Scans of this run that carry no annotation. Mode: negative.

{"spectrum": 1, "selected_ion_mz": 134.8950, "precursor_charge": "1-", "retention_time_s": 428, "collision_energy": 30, "peakList": [[134.868,4],[134.895,100],[134.922,1],[134.939,1]]}

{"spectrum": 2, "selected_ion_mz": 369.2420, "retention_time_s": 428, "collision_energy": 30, "peakList": [[63.007,6],[79.968,6],[147.031,6],[163.113,29],[168.990,24],[193.125,19],[209.068,11],[323.153,11],[323.334,14],[337.219,7],[369.246,100]]}

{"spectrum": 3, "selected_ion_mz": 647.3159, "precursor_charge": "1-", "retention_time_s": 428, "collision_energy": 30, "peakList": [[78.959,11],[116.929,4],[152.996,34],[241.217,4],[255.234,100],[346.920,9],[388.968,17],[391.226,10],[409.239,4],[461.007,6],[469.212,30],[583.300,19],[628.524,31],[629.527,15]]}

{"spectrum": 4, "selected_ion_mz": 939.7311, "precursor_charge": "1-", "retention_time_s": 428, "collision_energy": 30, "peakList": [[99.926,9],[116.929,100],[279.234,11],[376.170,8],[425.416,7],[500.113,7],[527.179,8],[528.185,11],[734.737,7]]}

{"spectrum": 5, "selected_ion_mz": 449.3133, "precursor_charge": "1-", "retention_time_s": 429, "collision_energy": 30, "peakList": [[172.956,18],[227.004,21],[249.236,21],[271.034,59],[391.219,100]]}

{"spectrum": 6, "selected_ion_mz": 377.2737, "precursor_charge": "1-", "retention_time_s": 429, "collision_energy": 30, "peakList": [[60.803,71],[61.662,74],[67.091,76],[135.542,79],[193.932,88],[283.264,100]]}

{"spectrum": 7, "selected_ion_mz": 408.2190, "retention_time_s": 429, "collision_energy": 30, "peakList": [[100.904,2],[245.083,3],[272.094,22],[273.075,11],[296.133,2],[310.147,3],[311.155,12],[312.140,4],[391.236,47],[408.220,100]]}

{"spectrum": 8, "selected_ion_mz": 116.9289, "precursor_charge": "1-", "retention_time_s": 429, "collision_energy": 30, "peakList": [[99.926,2],[116.929,100]]}

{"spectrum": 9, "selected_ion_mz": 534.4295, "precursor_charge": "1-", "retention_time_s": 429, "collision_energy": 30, "peakList": [[96.960,4],[534.429,100]]}

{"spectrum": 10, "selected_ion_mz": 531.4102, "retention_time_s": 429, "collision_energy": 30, "peakList": [[59.047,4],[96.960,2],[116.929,1],[199.171,1],[200.859,1],[244.831,9],[245.832,2],[259.819,5],[260.826,3],[261.829,1],[262.841,1],[277.829,1],[282.869,1],[369.209,1],[395.187,2],[396.196,3],[495.099,1],[513.180,1],[531.410,100]]}

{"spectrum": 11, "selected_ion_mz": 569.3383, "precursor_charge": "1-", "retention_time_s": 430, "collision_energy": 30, "peakList": [[239.203,11],[391.235,70],[392.238,100],[393.235,94],[394.236,8],[507.323,5],[525.336,6]]}

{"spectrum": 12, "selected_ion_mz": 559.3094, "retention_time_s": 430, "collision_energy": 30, "peakList": [[61.989,7],[80.966,12],[96.961,8],[116.929,9],[225.187,45],[226.191,5],[227.202,33],[239.204,10],[273.079,11],[287.056,7],[333.212,7],[391.235,100],[392.238,10],[423.183,11],[523.331,8],[559.309,72]]}

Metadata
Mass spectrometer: Thermo Orbitrap Exploris 120
Material: sterilized milk culture
Group: thermophile
Treatment: thermophilic isolate inoculated, 55 C for 48 hours
Strain: isolate GR1
Method: negative ion mode
Run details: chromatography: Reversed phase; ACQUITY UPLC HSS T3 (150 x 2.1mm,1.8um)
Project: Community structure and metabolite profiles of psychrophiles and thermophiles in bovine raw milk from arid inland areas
